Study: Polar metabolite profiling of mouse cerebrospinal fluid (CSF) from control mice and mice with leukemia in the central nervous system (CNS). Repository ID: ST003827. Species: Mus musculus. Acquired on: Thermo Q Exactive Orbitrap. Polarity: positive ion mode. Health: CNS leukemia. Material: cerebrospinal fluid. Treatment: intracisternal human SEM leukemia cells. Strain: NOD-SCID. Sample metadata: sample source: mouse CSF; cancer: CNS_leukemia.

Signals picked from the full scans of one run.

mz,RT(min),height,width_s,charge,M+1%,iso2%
74.096,0.06,1.3e8,6,-,-,-
74.096,0.24,1.0e8,15,-,-,-
83.060,0.29,4.7e6,9,-,-,-
111.092,0.39,6.9e6,6,-,-,-
111.092,0.49,6.1e6,7,-,-,-
74.096,0.61,7.2e7,6,1,0,-
74.096,0.66,7.7e7,13,1,0,-
83.060,0.66,4.8e6,39,-,-,-
111.092,0.66,4.4e6,9,-,-,-
111.092,0.79,3.1e6,42,-,-,-
74.096,0.83,6.5e7,13,-,-,-
74.096,0.91,5.5e7,6,-,-,-
74.096,0.96,5.7e7,8,-,-,-
74.096,1.34,4.6e7,5,-,-,-
74.096,1.39,4.7e7,18,-,-,-
74.096,1.53,3.8e7,19,-,-,-
434.779,1.66,1.0e7,14,2,51,-
290.188,1.66,7.7e6,10,3,52,-
350.206,1.66,4.4e6,11,2,41,-
300.198,1.69,1.4e7,10,2,32,-
384.771,1.69,1.0e7,14,2,45,-
256.850,1.69,9.0e6,10,3,45,-
83.060,1.72,5.5e6,30,-,-,-
391.072,1.74,5.7e6,6,-,-,-
488.299,1.77,2.8e7,14,1,31,6
293.190,1.77,1.3e7,16,2,36,-
388.211,1.77,1.2e7,14,1,26,4
564.242,1.77,3.3e6,13,1,36,-
460.268,1.80,1.5e8,13,1,29,5
449.347,1.80,8.8e7,11,1,27,4
393.285,1.80,7.4e7,14,1,23,3
415.210,1.80,6.1e7,13,1,24,4
421.316,1.80,5.6e7,13,1,25,3
432.237,1.80,4.9e7,14,1,27,4
376.258,1.80,3.2e7,14,1,23,2
446.992,1.80,1.9e7,11,1,18,8
163.075,1.80,1.5e7,17,1,11,-
486.265,1.80,8.9e6,13,1,26,5
870.994,1.80,7.9e6,13,1,37,25
343.153,1.80,7.3e6,16,1,22,-
502.040,1.80,6.4e6,16,1,24,13
267.171,1.80,6.4e6,14,1,14,-
585.373,1.80,6.0e6,13,1,32,6
352.159,1.80,5.2e6,11,1,10,-
380.190,1.80,3.7e6,13,1,19,-
171.113,1.80,3.4e6,29,-,-,-
462.966,1.80,3.0e6,11,1,20,-
442.036,1.82,2.1e7,11,1,21,9
474.008,1.82,1.4e7,11,1,19,12
470.067,1.82,6.6e6,14,1,18,-
119.085,1.82,5.3e6,13,1,10,-
416.227,1.82,4.9e6,13,1,19,6
478.964,1.82,4.0e6,11,1,19,14
498.099,1.82,2.7e6,16,1,15,-
315.122,1.85,3.0e7,13,1,20,3
332.148,1.85,2.4e7,13,1,19,3
243.182,1.85,2.4e7,16,2,28,-
105.033,1.85,2.9e6,14,1,14,-
149.060,1.88,8.1e7,13,1,9,-
360.180,1.88,4.7e7,13,1,23,3
485.357,1.88,7.2e6,13,1,29,-
311.184,1.88,7.0e6,9,1,21,4
118.065,1.88,4.5e6,13,-,-,-
356.242,1.88,4.2e6,9,1,18,-
288.252,1.88,3.1e6,11,1,18,-
316.211,1.90,6.8e6,11,1,19,-
476.263,1.90,5.4e6,11,1,29,-
228.195,1.90,2.7e6,11,1,18,-
652.302,1.95,3.5e7,9,1,41,34
613.350,1.95,3.0e7,11,1,39,35
217.106,1.95,3.8e6,13,-,-,-
361.094,1.95,3.5e6,8,-,-,-
238.109,1.98,1.8e7,19,1,12,28
251.184,1.98,3.8e6,11,-,-,-
558.268,1.98,3.4e6,9,-,-,-
546.268,2.01,2.7e6,10,-,-,-
238.079,2.03,5.0e6,14,-,-,-
630.300,2.03,4.6e6,11,1,47,43
152.026,2.03,3.9e6,16,-,-,-
544.253,2.03,3.0e6,10,-,-,-
238.099,2.06,4.0e9,17,1,14,33
125.015,2.06,8.7e7,10,-,-,-
220.088,2.06,2.4e7,19,-,-,-
222.085,2.06,7.4e6,16,1,21,-
241.093,2.06,5.7e6,16,-,-,-
168.039,2.06,5.5e6,22,1,20,-
274.200,2.06,4.7e6,11,-,-,-
115.054,2.06,3.8e6,11,-,-,-
360.201,2.06,3.3e6,8,-,-,-
238.115,2.09,8.8e6,21,-,-,-
249.115,2.09,8.1e6,16,-,-,-
238.002,2.09,7.6e6,19,-,-,-
235.090,2.09,5.0e6,21,-,-,-
238.076,2.09,4.1e6,16,-,-,-
432.279,2.09,3.5e6,10,-,-,-
238.126,2.09,2.9e6,16,-,-,-
238.068,2.09,2.8e6,11,-,-,-
228.159,2.11,9.7e7,10,1,12,-
238.111,2.11,2.9e7,17,1,11,-
388.253,2.11,8.0e6,8,-,-,-
